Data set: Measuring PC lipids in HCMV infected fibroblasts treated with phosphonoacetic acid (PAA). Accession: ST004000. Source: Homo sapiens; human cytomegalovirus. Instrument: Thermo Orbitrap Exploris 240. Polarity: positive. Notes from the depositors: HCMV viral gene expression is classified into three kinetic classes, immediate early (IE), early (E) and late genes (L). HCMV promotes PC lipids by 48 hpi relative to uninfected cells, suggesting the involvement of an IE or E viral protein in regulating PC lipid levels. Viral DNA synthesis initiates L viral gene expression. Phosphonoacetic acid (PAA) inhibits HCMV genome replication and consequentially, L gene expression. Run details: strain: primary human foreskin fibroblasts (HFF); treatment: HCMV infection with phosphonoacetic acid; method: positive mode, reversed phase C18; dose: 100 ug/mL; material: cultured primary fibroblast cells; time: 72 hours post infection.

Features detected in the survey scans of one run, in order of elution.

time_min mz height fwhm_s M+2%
2.52 273.0910 1.3e6 34 -
3.71 513.8425 1.1e6 4 -
3.71 485.8111 8.7e5 4 -
3.71 467.8369 8.3e5 4 -
4.49 315.1743 1.6e6 15 -
4.57 496.3396 7.4e6 15 -
4.70 522.3552 5.1e6 20 -
4.70 480.3084 9.9e5 19 5
5.04 256.2634 2.3e7 28 1
5.12 482.3239 2.4e6 8 -
5.16 524.3708 7.0e6 9 5
5.16 331.2843 4.8e6 7 2
5.16 683.5430 1.4e6 7 11
5.16 369.2402 1.2e6 8 -
5.16 348.3109 8.6e5 7 -
5.18 353.2662 2.0e7 8 3
5.18 313.2737 6.5e6 7 2
5.20 282.2791 1.3e6 8 -
5.32 413.3237 7.6e6 7 3
5.32 391.3418 1.6e6 7 -
5.32 450.4152 1.1e6 7 -
5.32 492.4619 9.5e5 8 -
5.42 367.2818 1.1e6 7 -
5.44 439.3393 1.3e6 6 -
5.47 455.3342 2.9e6 6 -
5.52 317.3049 1.2e6 5 -
5.53 339.2869 5.4e6 6 -
5.56 284.2947 2.5e7 10 2
5.61 365.3025 3.0e6 5 -
5.63 381.2975 8.9e7 5 3
5.63 359.3156 3.8e7 5 3
5.63 376.3422 1.4e7 5 -
5.63 285.2788 2.5e6 5 -
5.63 769.6476 2.3e6 6 -
5.63 256.1842 1.3e6 108 -
5.63 460.4364 1.2e6 6 -
5.63 418.3890 1.1e6 7 -
5.63 267.2682 1.0e6 5 -
5.64 341.3050 4.7e7 5 3
5.64 739.6057 1.8e7 5 12
5.64 771.5744 1.1e7 7 13
5.64 747.5917 1.1e7 5 -
5.64 397.2716 3.5e6 5 -
5.64 746.5953 2.4e6 5 -
5.64 763.5661 2.0e6 5 -
5.64 490.3890 9.2e5 28 -
5.66 517.2722 1.4e6 6 -
5.71 466.3798 1.5e6 34 -
5.72 413.2661 2.6e7 35 -
5.76 441.3547 1.2e6 5 -
5.82 450.3576 3.8e7 34 -
5.82 465.3767 8.3e6 33 -
5.82 435.3216 3.2e6 31 -
5.82 415.2725 1.3e6 23 -
5.84 479.3923 1.6e7 33 -
5.84 805.5495 3.9e6 24 -
5.85 800.5943 1.4e6 17 -
5.87 280.1624 1.6e6 27 -
5.92 371.3155 2.4e6 24 -
5.95 506.3838 1.8e6 32 -
5.95 367.3183 1.6e6 4 -
5.95 757.5954 1.4e6 5 -
5.96 391.2842 1.5e8 30 4
5.96 464.3732 2.6e7 33 -
5.96 803.5430 2.3e7 24 -
5.98 492.4045 6.0e7 35 6
5.98 478.3889 4.9e7 34 -
5.98 451.3611 1.2e7 32 -
5.98 429.2401 7.3e6 31 3
5.98 1153.7193 4.0e6 4 27
5.98 1175.7015 1.9e6 4 25
5.98 261.1485 1.3e6 30 -
5.98 312.3261 9.1e5 17 -
6.00 279.1590 8.9e6 30 -
6.00 798.5877 6.9e6 27 -
6.00 480.3954 2.7e6 33 -
6.00 819.5167 2.2e6 24 -
6.00 489.3128 1.4e6 17 -
6.04 409.3288 9.7e5 4 -
6.06 338.3417 7.3e6 37 4
6.06 576.4173 1.3e6 17 -
6.08 650.4754 1.1e6 7 -
6.12 776.5798 1.8e6 8 13
6.16 590.4332 1.7e6 17 -
6.17 366.3730 4.6e6 16 4
6.20 676.4910 1.8e6 11 -
6.20 419.3156 1.3e6 12 -
6.20 1227.7565 1.2e6 4 31
6.20 1249.7387 1.1e6 5 25
6.24 838.5594 1.8e6 6 -
6.24 843.5146 1.1e6 5 -
6.24 826.5438 8.3e5 6 -
6.27 790.5591 9.0e5 8 17
6.32 852.5595 2.3e6 8 15
6.32 857.5149 1.6e6 7 -
6.32 575.5031 1.2e6 7 -
6.32 835.5327 8.3e5 7 -
6.35 881.5148 8.6e5 5 -
6.36 675.5434 1.2e7 8 9
6.36 1024.6775 6.5e6 5 21
6.36 1046.6596 6.4e6 5 19
6.36 876.5592 1.2e6 5 -
6.38 697.5254 1.5e6 8 -
6.38 726.5027 1.2e6 12 -
6.38 766.5592 1.1e6 5 -
6.38 771.5144 1.1e6 5 -
6.43 902.5751 5.5e6 5 17
6.43 907.5304 3.2e6 5 16
6.43 885.5484 1.5e6 5 14
6.43 625.5187 1.3e6 5 -
6.43 962.6345 1.2e6 5 19
6.43 929.5123 1.2e6 5 27
6.43 690.5067 8.3e5 13 -
6.45 702.5072 2.4e6 15 -
6.46 678.5066 3.1e7 9 10
6.46 797.5302 3.8e6 6 13
6.46 775.5478 2.2e6 6 15
6.46 876.6687 1.0e6 6 23
6.48 701.5590 1.7e7 8 11
6.48 792.5748 4.9e6 6 13
6.48 339.2893 2.1e6 7 -
6.48 723.5410 2.0e6 8 13
6.48 700.4888 1.7e6 9 -
6.48 819.5137 1.3e6 10 -
6.48 634.4803 8.4e5 10 -
6.53 884.6065 4.0e6 5 16
6.53 862.6245 3.8e6 5 16
6.54 677.5594 1.0e6 8 -
6.56 728.5228 2.6e6 15 -
6.57 689.5591 7.8e6 8 11
6.57 719.5695 2.1e6 7 13
6.57 716.5224 1.1e6 20 -
6.57 862.4791 9.9e5 11 -
6.59 854.5752 4.8e6 6 13
6.59 859.5310 3.1e6 6 18
6.59 577.5189 2.6e6 6 7
6.59 837.5485 1.9e6 6 16
6.59 429.3727 1.4e6 5 -
6.59 881.5126 1.2e6 5 -
6.59 878.5751 9.6e5 14 -
6.59 818.5902 8.9e5 7 -
6.61 704.5223 5.7e7 12 10
6.61 726.5043 3.6e6 11 -
6.64 738.5482 8.4e5 4 -
6.65 688.4911 1.2e6 9 -
6.69 537.5351 1.0e7 6 8
6.69 880.5907 9.9e6 6 14
6.69 638.6555 8.0e6 6 9
6.69 692.5223 5.7e6 12 14
6.69 885.5461 5.4e6 6 -
6.69 624.6399 5.3e6 6 12
6.69 603.5344 4.0e6 6 11
6.69 863.5642 3.0e6 7 16
6.69 596.6086 1.9e6 6 -
6.69 610.6242 1.5e6 6 -
6.69 907.5283 1.3e6 6 -
6.72 766.5600 1.0e6 4 -
6.73 754.5385 3.8e6 11 -
6.73 909.5460 3.1e6 9 -
6.73 931.5277 1.1e6 5 -
6.75 730.5378 6.0e7 12 -
6.75 904.5906 1.0e7 6 -
6.75 887.5634 2.6e6 6 -
6.75 627.5342 2.4e6 7 -
6.77 752.5203 2.8e6 16 -
6.77 804.5521 1.7e6 12 -
6.78 703.5745 3.8e8 8 10
6.78 700.5720 4.5e6 5 -
6.78 1406.1423 3.0e6 5 49
6.78 722.5519 2.0e6 6 -
6.78 1428.1248 1.6e6 4 -
6.78 1426.1269 9.5e5 5 -
6.80 725.5565 2.6e7 9 10
6.80 726.0586 1.8e6 7 -
6.80 1433.1063 9.5e5 5 -
6.81 718.5378 2.1e7 11 -
6.81 741.5300 3.8e6 10 30
6.81 861.5315 2.3e6 11 20
6.81 776.5808 1.2e6 8 -
6.81 1138.7544 1.1e6 5 -
6.81 805.5559 8.7e5 10 -
6.83 781.5572 3.6e6 14 -
6.83 738.5065 1.3e6 11 -
6.83 930.6070 9.0e5 7 -
6.86 784.5099 1.1e6 19 -
6.89 492.4773 2.2e6 5 -
6.89 510.4877 1.5e6 4 -
6.93 706.5379 9.0e7 11 11
6.93 728.5201 4.9e6 9 -
6.93 864.4950 1.2e6 8 -
6.94 729.5908 4.2e6 10 15
6.96 712.4880 1.9e6 8 -
6.96 736.5856 1.7e6 9 -
6.96 819.5864 1.0e6 6 -
6.97 744.5535 1.3e7 15 -
6.97 690.5067 1.0e7 11 -
6.97 727.5724 2.8e6 9 -
6.99 705.5906 2.7e7 11 12
6.99 756.5539 2.0e7 19 -
7.02 240.2686 7.1e6 5 -
